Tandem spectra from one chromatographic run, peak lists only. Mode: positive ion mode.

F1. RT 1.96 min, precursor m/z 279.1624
m/e = 205.067,243.042,233.285,261.298,155.181,251.257,149.027,209.150,167.164,237.124,133.057,139.073,121.060,144.159
Relative = 100,40,31,25,25,23,20,20,17,16,14,12,8,5

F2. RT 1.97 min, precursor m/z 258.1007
m/e = 258.097,91.911,138.840,112.935
Relative = 100,2,2,2

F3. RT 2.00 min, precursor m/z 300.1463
m/e = 268.294,283.245,282.316,238.756,265.267,255.308,273.265,198.108,279.350,230.255,169.187,108.869,117.139,127.011
Relative = 100,63,57,13,11,9,8,6,6,5,5,4,4,4

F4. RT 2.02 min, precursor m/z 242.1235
m/e = 224.213,225.205,196.249,136.177,133.090
Relative = 100,76,12,7,6

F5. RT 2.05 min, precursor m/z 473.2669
m/e = 413.241,391.101,357.145,307.218,415.365,456.379,326.320,429.486,416.070,311.132,353.338,388.226,183.172,400.301,425.308,454.079,267.190,430.870
Relative = 100,64,40,31,28,24,24,20,15,15,14,9,8,8,7,6,5,5

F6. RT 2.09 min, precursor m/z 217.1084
m/e = 173.201,199.175,155.190,111.145,80.968
Relative = 100,75,50,11,7

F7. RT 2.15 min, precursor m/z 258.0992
m/e = 258.097,256.187,110.952,136.028,218.057,152.966
Relative = 100,2,2,2,2,2

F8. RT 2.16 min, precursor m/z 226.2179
m/e = 208.158,86.103,54.944,155.177,194.099,108.107,182.087,196.218,150.094,209.100,123.995,128.033
Relative = 100,96,64,50,32,21,18,18,17,13,11,6

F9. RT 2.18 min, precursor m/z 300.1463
m/e = 283.310,282.305,254.267,211.142,226.233,243.240,272.291,199.027,212.215,71.096,265.327,237.193,190.193,214.991
Relative = 100,80,23,11,11,10,7,7,6,5,5,5,5,3

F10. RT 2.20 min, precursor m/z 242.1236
m/e = 225.192,224.259,207.139,162.897,196.141,86.102
Relative = 100,65,28,7,6,6

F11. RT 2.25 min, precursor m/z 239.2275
m/e = 133.031,221.147,177.159,151.156,195.157,211.223,203.150,125.054,123.095
Relative = 100,41,30,17,12,11,9,8,6

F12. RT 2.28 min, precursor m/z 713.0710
m/e = 694.508,669.370,650.556,670.327,431.928,442.866,675.129,592.489,695.492,594.729,613.271,524.333,486.381,573.298,652.736,614.538,597.209,583.292,345.710,473.220,655.243
Relative = 100,52,50,37,32,28,25,25,22,21,20,19,18,18,16,14,13,13,8,7,3

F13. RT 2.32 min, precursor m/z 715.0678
m/e = 697.107,228.175,657.560,655.387,456.190,663.671,698.060,679.589,282.087,616.347,504.559,672.267,367.228,591.585,682.518,323.666,637.438
Relative = 100,27,27,26,24,23,22,19,14,14,14,12,11,9,8,8,5

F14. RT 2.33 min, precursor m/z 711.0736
m/e = 694.610,693.424,362.701,701.994,622.476,692.574,517.486,679.514,600.149,576.372,635.554,505.499,371.276,395.249,542.755,626.041,485.193,586.533,227.256,707.094,591.558,507.271
Relative = 100,73,27,27,25,21,21,17,17,14,13,12,11,10,10,8,7,7,7,6,6,5

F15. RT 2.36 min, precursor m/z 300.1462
m/e = 283.289,268.302,282.259
Relative = 100,20,12

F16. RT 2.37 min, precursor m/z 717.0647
m/e = 700.075,707.544,698.961,682.609,656.824,278.219,484.106,686.838,684.774,643.179,681.537,184.104,370.355,564.144,229.994,560.438,397.357,680.331,255.235,458.355,368.450,657.547
Relative = 100,42,27,23,18,17,16,15,13,13,13,12,9,7,5,5,5,5,4,3,3,3

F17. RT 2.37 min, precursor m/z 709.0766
m/e = 692.328,691.004,669.518,620.451,662.348,309.223,183.960,229.762,390.707,677.336,665.662,563.367,575.428,612.257,638.801,701.352,585.588,227.198,656.378,633.171,650.959,525.240
Relative = 100,86,34,24,23,16,15,14,13,13,12,12,12,12,12,11,11,10,10,9,8,8

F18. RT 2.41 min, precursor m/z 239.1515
m/e = 133.058,89.028,177.144,221.165,151.061,195.132,102.135
Relative = 100,38,26,17,10,9,8

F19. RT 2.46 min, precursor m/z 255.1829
m/e = 104.993,255.183,90.977,186.996,172.981
Relative = 100,18,16,7,6

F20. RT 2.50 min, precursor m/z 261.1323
m/e = 243.145,129.103,203.121,187.111,188.162,217.067,145.008,231.097,215.013,201.140,135.028
Relative = 100,59,41,33,30,24,22,16,15,12,4

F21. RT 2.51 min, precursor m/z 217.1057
m/e = 173.170,199.250,155.076,111.151,156.845,81.097,129.108,158.169,171.208
Relative = 100,99,56,54,25,21,16,12,7

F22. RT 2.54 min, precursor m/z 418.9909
m/e = 186.996,104.993,172.981,254.985,268.999,90.978
Relative = 100,73,18,12,11,5

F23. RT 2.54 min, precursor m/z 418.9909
m/e = 268.931,254.926,351.137,336.889,401.225
Relative = 100,77,11,9,3

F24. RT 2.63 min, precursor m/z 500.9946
m/e = 186.996,269.000,104.993,254.984,172.980
Relative = 100,35,34,18,13

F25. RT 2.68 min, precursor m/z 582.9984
m/e = 186.996,269.000,104.993,254.984,172.981
Relative = 100,72,30,25,14

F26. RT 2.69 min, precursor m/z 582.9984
m/e = 501.046,433.017,515.015,419.006,500.189,269.009,499.107,513.762
Relative = 100,52,48,47,9,4,3,3

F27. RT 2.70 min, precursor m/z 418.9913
m/e = 186.996,104.993,172.981,269.000,90.977,254.984
Relative = 100,87,21,6,6,6

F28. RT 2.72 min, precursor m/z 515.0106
m/e = 186.996,269.000,104.993
Relative = 100,52,33

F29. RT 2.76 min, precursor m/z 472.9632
m/e = 186.996,172.981,104.993,254.984,240.968,90.977,269.000,226.989,158.964,144.986
Relative = 100,91,63,53,30,16,11,10,8,3

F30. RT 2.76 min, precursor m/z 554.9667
m/e = 186.996,254.984,172.980,104.993,269.000,240.968,90.977,158.966,473.212,200.016,277.776,474.968,213.753,333.091,171.078,94.977,96.951
Relative = 100,79,56,35,31,21,8,5,4,4,4,4,4,3,3,3,3

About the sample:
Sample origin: Homo sapiens
Instrument: LTQ Orbitrap Velos
Material: cells
Treatment: viral protein NSP6 plasmid
Strain: HEK293T
Time: 48 h
Title: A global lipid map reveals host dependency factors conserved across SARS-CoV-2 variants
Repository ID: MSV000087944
